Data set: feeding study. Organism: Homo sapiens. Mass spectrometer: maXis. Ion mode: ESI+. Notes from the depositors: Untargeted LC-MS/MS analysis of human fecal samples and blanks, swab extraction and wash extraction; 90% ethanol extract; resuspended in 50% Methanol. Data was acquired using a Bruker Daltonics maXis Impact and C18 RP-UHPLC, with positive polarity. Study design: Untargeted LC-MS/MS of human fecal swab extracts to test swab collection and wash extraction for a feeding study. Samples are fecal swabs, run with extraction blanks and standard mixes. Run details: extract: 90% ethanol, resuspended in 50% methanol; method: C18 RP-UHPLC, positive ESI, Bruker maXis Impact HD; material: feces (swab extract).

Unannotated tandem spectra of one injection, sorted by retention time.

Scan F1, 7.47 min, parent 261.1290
50-100%: m/z 261.1302
15-50%: m/z 259.1129
0-15%: m/z 91.0536, 109.1009, 123.0809, 137.0962, 157.0176, 162.0981

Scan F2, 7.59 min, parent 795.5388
50-100%: m/z 795.5389
0-15%: m/z 89.0603, 123.0414, 137.0580, 179.0670, 181.0834, 209.0778, 211.0956, 223.0923, 237.1119, 253.1018, 255.1209, 329.1523, 403.1908

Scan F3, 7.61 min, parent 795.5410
50-100%: m/z 795.5397
0-15%: m/z 97.0647, 123.0404, 137.0577, 195.0993, 197.0784, 237.1099, 253.1047, 255.1198, 281.1361, 295.1498, 381.1887, 403.1926, 793.4141

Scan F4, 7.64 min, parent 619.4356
50-100%: m/z 619.4357
0-15%: m/z 197.0780, 209.0768, 289.9427, 331.9497, 393.9700, 413.9731, 415.9718, 455.9856, 475.9909, 477.9881, 540.0026, 541.0084, 558.0135

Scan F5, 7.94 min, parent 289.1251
50-100%: m/z 289.1242
15-50%: m/z 119.0857
0-15%: m/z 107.0841, 111.0784, 123.0802, 137.0925, 143.0858, 145.1007, 153.0914, 169.0844, 187.1119, 194.1717, 255.1266

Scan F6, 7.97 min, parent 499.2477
50-100%: m/z 123.0411, 181.0839, 195.0969, 209.0798, 237.1079, 255.1183
15-50%: m/z 123.0797, 163.0722, 179.0682, 179.1028, 197.0772, 235.1285, 267.1175, 295.1522

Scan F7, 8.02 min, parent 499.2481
50-100%: m/z 123.0411, 181.0825, 183.0613, 193.0838, 195.0992, 197.0778, 209.0770, 237.1091, 239.0873, 497.2645
15-50%: m/z 123.0814, 125.0191, 179.0673, 223.0920

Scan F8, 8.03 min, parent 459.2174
50-100%: m/z 457.3475
15-50%: m/z 123.0417
0-15%: m/z 97.0658, 111.0804, 123.0792, 137.0563, 138.0649, 179.0667, 181.0829, 197.0783, 255.1193, 325.1605, 329.1554, 457.2408

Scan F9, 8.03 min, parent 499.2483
50-100%: m/z 123.0417, 123.0793, 197.0774, 235.1294, 237.1090, 253.1415, 255.1180, 295.1508
15-50%: m/z 137.0555, 183.0608, 195.0976, 223.0932, 253.1054, 267.1166

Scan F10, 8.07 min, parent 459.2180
50-100%: m/z 457.3465
15-50%: m/z 255.1202
0-15%: m/z 97.0666, 123.0393, 123.0802, 137.0574, 137.0965, 139.0760, 179.0669, 181.0848, 195.0994, 197.0763, 237.1088, 269.1348

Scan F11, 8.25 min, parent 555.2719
50-100%: m/z 123.0412, 137.0591, 181.0822, 195.0997, 209.0764, 237.1079, 311.1446
15-50%: m/z 197.0769, 251.1287, 253.1396, 255.1202, 267.1211, 295.1500, 329.1520

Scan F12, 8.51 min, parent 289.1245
50-100%: m/z 289.1252
15-50%: m/z 111.0425, 121.1004, 123.0811, 287.1087
0-15%: m/z 91.0578, 95.0858, 97.0630, 115.0722, 119.0853, 123.1155, 127.0724, 147.1130, 193.0822

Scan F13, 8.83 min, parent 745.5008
50-100%: m/z 745.5005
15-50%: m/z 123.0406
0-15%: m/z 137.0566, 181.0820, 197.0776, 209.0768, 211.0907, 237.1069, 253.1038, 255.1190, 329.1561, 369.1855, 385.1808, 443.2246

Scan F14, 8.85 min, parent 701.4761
50-100%: m/z 701.4772
0-15%: m/z 123.0412, 123.0793, 137.0559, 181.0822, 195.0974, 197.0782, 209.0763, 223.0934, 253.1041, 255.1216, 267.1227, 329.1573, 337.1581

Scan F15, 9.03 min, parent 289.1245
50-100%: m/z 289.1233
0-15%: m/z 81.0690, 85.0620, 95.0858, 97.0638, 109.0643, 109.1013, 121.0623, 121.1015, 123.0793, 139.0066, 149.0976, 163.1093, 287.1094

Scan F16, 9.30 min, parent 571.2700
50-100%: m/z 123.0413, 209.0768, 329.1556
15-50%: m/z 123.0808, 137.0556, 181.0827, 193.0833, 197.0774, 237.1074, 251.1240, 253.1037, 255.1187, 267.1203, 325.1569

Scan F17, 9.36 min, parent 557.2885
50-100%: m/z 123.0408, 181.0835, 237.1079
15-50%: m/z 123.0796, 179.1050, 193.0812, 195.0982, 197.0775, 209.0765, 211.0918, 267.1180, 295.1506, 555.2763, 557.2890

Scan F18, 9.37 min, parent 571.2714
50-100%: m/z 123.0412, 195.0989, 197.0777, 255.1191, 329.1552
15-50%: m/z 123.0789, 137.0568, 181.0839, 193.0838, 209.0777, 223.0918, 237.1102, 267.1203, 311.1448

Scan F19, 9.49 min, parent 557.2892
50-100%: m/z 123.0414, 181.0826, 197.0775, 209.0786
15-50%: m/z 137.0568, 179.0663, 195.0991, 223.0939, 237.1079, 255.1171, 295.1179, 295.1507, 313.1610, 555.2762

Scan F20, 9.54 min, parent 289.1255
50-100%: m/z 289.1248
0-15%: m/z 95.0891, 97.0649, 99.0433, 109.0646, 111.0785, 119.0872, 123.0413, 123.0794, 135.0779, 135.1180, 151.1097, 197.0759, 287.1349

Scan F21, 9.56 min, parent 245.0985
50-100%: m/z 124.0861
15-50%: m/z 245.1001
0-15%: m/z 69.0712, 95.0850, 97.0648, 107.0587, 121.0988, 123.0813, 133.1008, 137.0957, 139.0747, 148.0867, 165.1113, 169.0832

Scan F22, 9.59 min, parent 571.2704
50-100%: m/z 123.0410, 181.0829, 237.1097, 329.1553
15-50%: m/z 123.0803, 137.0565, 193.0844, 195.0984, 197.0764, 209.0785, 223.0928, 255.1180, 267.1201, 311.1451

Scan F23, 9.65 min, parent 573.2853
50-100%: m/z 123.0418, 181.0833, 197.0777, 255.1194, 329.1557, 571.4678
15-50%: m/z 123.0802, 137.0577, 183.0634, 195.0984, 209.0765, 223.0927, 237.1091, 253.1019

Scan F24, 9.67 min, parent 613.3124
50-100%: m/z 123.0414, 181.0828, 209.0782, 237.1093, 295.1509, 329.1524
15-50%: m/z 137.0572, 197.0792, 223.0938, 253.1021, 255.1208, 311.1455, 313.1611, 341.1548

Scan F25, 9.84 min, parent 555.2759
50-100%: m/z 123.0415, 237.1091, 552.6319
15-50%: m/z 137.0565, 179.0684, 181.0831, 193.0834, 195.0976, 209.0764, 223.0958, 253.1026, 255.1205, 295.1498, 311.1456

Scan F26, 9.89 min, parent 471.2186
50-100%: m/z 123.0414, 181.0834
15-50%: m/z 97.0645, 123.0799, 137.0569, 179.1045, 193.0836, 195.0998, 197.0776, 209.0784, 223.0934, 255.1199, 267.1186, 281.1346

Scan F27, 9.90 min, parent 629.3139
50-100%: m/z 123.0415, 181.0839, 195.0998, 197.0774, 209.0786, 237.1096, 255.1213, 325.1624, 329.1550
15-50%: m/z 137.0571, 251.1264, 267.1205, 323.1485, 627.4985

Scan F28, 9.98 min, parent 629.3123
50-100%: m/z 123.0416, 137.0560, 181.0831, 193.0832, 195.0992, 197.0779, 255.1207, 329.1582
15-50%: m/z 209.0777, 211.0928, 237.1114, 295.1513, 311.1453, 313.1638

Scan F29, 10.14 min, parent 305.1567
50-100%: m/z 305.1577
0-15%: m/z 93.0693, 95.0850, 97.0647, 109.0648, 109.1010, 111.0785, 121.1014, 123.0827, 147.0832, 203.1030, 247.0909, 249.1077, 303.1406

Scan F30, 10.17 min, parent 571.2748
50-100%: m/z 123.0416, 123.0793, 137.0575, 181.0838, 197.0799, 209.0797, 237.1090, 251.1246, 267.1211, 295.1514, 329.1545
15-50%: m/z 195.0980, 255.1223, 313.1612

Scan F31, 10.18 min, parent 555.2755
50-100%: m/z 123.0414, 181.0829, 237.1097, 251.1264, 255.1203, 295.1147, 295.1488, 552.6356
15-50%: m/z 137.0578, 193.0832, 197.0789, 209.0784, 267.1201, 311.1459

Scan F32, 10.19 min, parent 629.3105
50-100%: m/z 123.0413, 181.0846, 209.0791, 255.1217, 329.1570
15-50%: m/z 123.0803, 137.0571, 195.0991, 197.0786, 251.1256, 311.1452, 323.1459, 325.1613, 341.1562

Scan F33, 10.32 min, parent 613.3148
50-100%: m/z 123.0413, 137.0575, 181.0835, 209.0785, 329.1563
15-50%: m/z 193.0825, 195.0987, 253.1049, 255.1203, 267.1215, 295.1500, 311.1463, 341.1569, 611.3105

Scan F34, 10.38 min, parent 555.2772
50-100%: m/z 123.0417, 181.0833, 237.1108, 295.1507, 552.6355
15-50%: m/z 123.0807, 137.0577, 195.1003, 197.0779, 209.0783, 255.1217, 295.1160, 311.1456, 553.2870

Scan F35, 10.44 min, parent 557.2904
50-100%: m/z 123.0413, 181.0844, 195.0988, 237.1097
15-50%: m/z 123.0804, 137.0585, 183.0611, 197.0813, 209.0786, 251.1263, 255.1200, 295.1498, 311.1486, 313.1610

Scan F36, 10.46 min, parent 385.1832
50-100%: m/z 123.0414, 183.0623, 255.1198
15-50%: m/z 95.0849, 97.0644, 121.0614, 123.0796, 137.0577, 137.0966, 181.0854, 195.0987, 197.0776, 223.0937, 237.1110

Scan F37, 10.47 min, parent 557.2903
50-100%: m/z 123.0421, 181.0844, 195.0999, 209.0783, 237.1097, 295.1519
15-50%: m/z 123.0796, 137.0567, 193.0827, 197.0783, 255.1206, 295.1135, 313.1630, 329.1566

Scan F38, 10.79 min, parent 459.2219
50-100%: m/z 123.0416, 123.0808
15-50%: m/z 97.0660, 109.0649, 109.1004, 124.0851, 137.0964, 139.0754, 181.0847, 183.0642, 197.0805, 255.1192, 269.1365, 457.2367

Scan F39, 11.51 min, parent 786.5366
50-100%: m/z 124.0874
15-50%: m/z 495.2682, 551.3320, 607.3931, 608.3972, 663.4581
0-15%: m/z 123.0416, 123.0812, 125.0899, 255.1207, 439.2074, 496.2746, 552.3350, 664.4625

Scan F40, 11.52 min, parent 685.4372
50-100%: m/z 685.4380
0-15%: m/z 97.0655, 123.0417, 123.0814, 137.0573, 181.0838, 183.0656, 195.1009, 197.0804, 255.1207, 323.1467, 325.1622, 329.1582, 387.1992

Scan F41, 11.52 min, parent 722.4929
50-100%: m/z 495.2690, 551.3307, 607.3942
15-50%: m/z 496.2726, 552.3345, 608.3979, 663.4551, 664.4608, 685.4375
0-15%: m/z 439.2058, 553.3398, 609.4020, 665.4608, 686.4410

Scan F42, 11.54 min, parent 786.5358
50-100%: m/z 124.0879
15-50%: m/z 495.2699, 551.3292, 552.3377, 607.3929, 608.3953, 663.4598, 664.4569
0-15%: m/z 123.0426, 137.0578, 181.0831, 197.0829, 439.2007, 496.2737

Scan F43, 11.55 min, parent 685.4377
50-100%: m/z 685.4375
15-50%: m/z 329.1587
0-15%: m/z 123.0425, 123.0805, 137.0589, 181.0853, 195.1005, 209.0790, 221.1147, 255.1226, 295.1547, 311.1464, 369.1923, 385.1851

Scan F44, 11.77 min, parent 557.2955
50-100%: m/z 124.0872, 181.0846, 255.1204
15-50%: m/z 97.0646, 123.0421, 123.0793, 137.0585, 137.0961, 193.0835, 209.0795, 223.0983, 237.1084, 239.1282, 295.1543

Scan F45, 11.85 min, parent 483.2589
50-100%: m/z 123.0425, 124.0868
15-50%: m/z 97.0654, 121.1033, 123.0815, 163.0747, 177.0917, 193.0831, 195.1012, 209.0785, 237.1098, 295.1539, 481.2723, 483.2606

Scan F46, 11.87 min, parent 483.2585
50-100%: m/z 123.0433, 124.0876
15-50%: m/z 123.0816, 137.0589, 177.0899, 179.0677, 181.0838, 195.1027, 209.0809, 235.1324, 237.1097, 295.1550, 481.2503, 483.2550

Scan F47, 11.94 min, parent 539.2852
50-100%: m/z 282.2819
15-50%: m/z 281.2986, 283.2838, 299.3085
0-15%: m/z 123.0425, 124.0872, 177.0926, 179.0707, 181.0840, 193.0866, 195.1017, 235.1317, 237.1137, 295.1505

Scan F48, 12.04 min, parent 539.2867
50-100%: m/z 282.2823
15-50%: m/z 123.0429, 137.0582, 181.0852, 193.0855, 195.1016, 209.0835, 235.1333, 237.1143, 251.1289, 281.2973, 295.1558, 299.3096, 539.2875

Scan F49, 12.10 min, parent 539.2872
50-100%: m/z 123.0423, 282.2825
15-50%: m/z 137.0593, 179.0695, 181.0858, 209.0817, 223.0964, 251.1286, 267.1225, 293.1752, 295.1553, 299.3091, 537.2643, 539.2858

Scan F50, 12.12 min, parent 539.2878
50-100%: m/z 123.0428, 282.2838
15-50%: m/z 137.0601, 181.0855, 193.0864, 195.1002, 209.0796, 223.0965, 237.1143, 267.1251, 293.1386, 295.1209, 295.1557, 537.2684

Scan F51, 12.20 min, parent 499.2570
50-100%: m/z 123.0430, 137.0597, 181.0853, 237.1141, 255.1241
15-50%: m/z 179.0692, 193.0860, 195.1015, 197.0815, 209.0810, 223.0968, 251.1264, 295.1565, 497.2697

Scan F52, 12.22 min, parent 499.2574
50-100%: m/z 123.0436, 181.0863, 237.1129
15-50%: m/z 137.0603, 177.0904, 195.1021, 197.0806, 209.0804, 223.0964, 251.1296, 253.1078, 255.1228, 295.1551, 497.2781

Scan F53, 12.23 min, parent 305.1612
50-100%: m/z 305.1617
15-50%: m/z 303.1469
0-15%: m/z 99.0485, 195.1016, 219.1409, 247.0986, 249.1129, 251.1261

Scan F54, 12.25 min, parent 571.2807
50-100%: m/z 123.0440, 181.0858, 195.1028, 197.0818, 209.0824, 329.1620
15-50%: m/z 137.0583, 183.0660, 237.1130, 255.1226, 267.1254, 311.1498, 325.1658, 569.3036

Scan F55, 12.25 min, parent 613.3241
50-100%: m/z 123.0434, 209.0808, 237.1126, 255.1238, 295.1572, 311.1510, 329.1625
15-50%: m/z 137.0585, 181.0853, 183.0654, 195.1033, 197.0807, 313.1651, 341.1628

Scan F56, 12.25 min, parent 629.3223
50-100%: m/z 123.0431, 137.0588, 181.0870, 223.0963, 255.1236, 329.1617
15-50%: m/z 195.1026, 197.0806, 209.0827, 237.1123, 251.1275, 313.1667, 323.1523, 325.1666

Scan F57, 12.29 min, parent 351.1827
50-100%: m/z 293.1396, 349.1899, 351.1843
15-50%: m/z 123.0438, 179.0711, 193.0848, 209.0803, 221.1189, 223.0976, 235.0995, 237.1138, 291.1248, 291.1631, 295.1549

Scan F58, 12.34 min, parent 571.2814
50-100%: m/z 123.0440, 137.0598, 181.0865, 197.0840, 209.0826, 237.1146, 295.1586, 329.1632
15-50%: m/z 193.0860, 195.1031, 251.1301, 267.1270, 311.1496, 325.1660

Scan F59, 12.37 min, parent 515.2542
50-100%: m/z 123.0442, 181.0868, 195.1013, 197.0802, 209.0820, 237.1152, 255.1237
15-50%: m/z 137.0601, 165.0551, 183.0669, 193.0856, 223.0971, 251.1299, 253.1092

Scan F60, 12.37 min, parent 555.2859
50-100%: m/z 123.0445, 181.0859, 195.1012, 209.0822, 237.1141, 295.1592, 552.6426
15-50%: m/z 193.0869, 197.0810, 235.1333, 251.1279, 255.1240, 267.1229, 311.1519
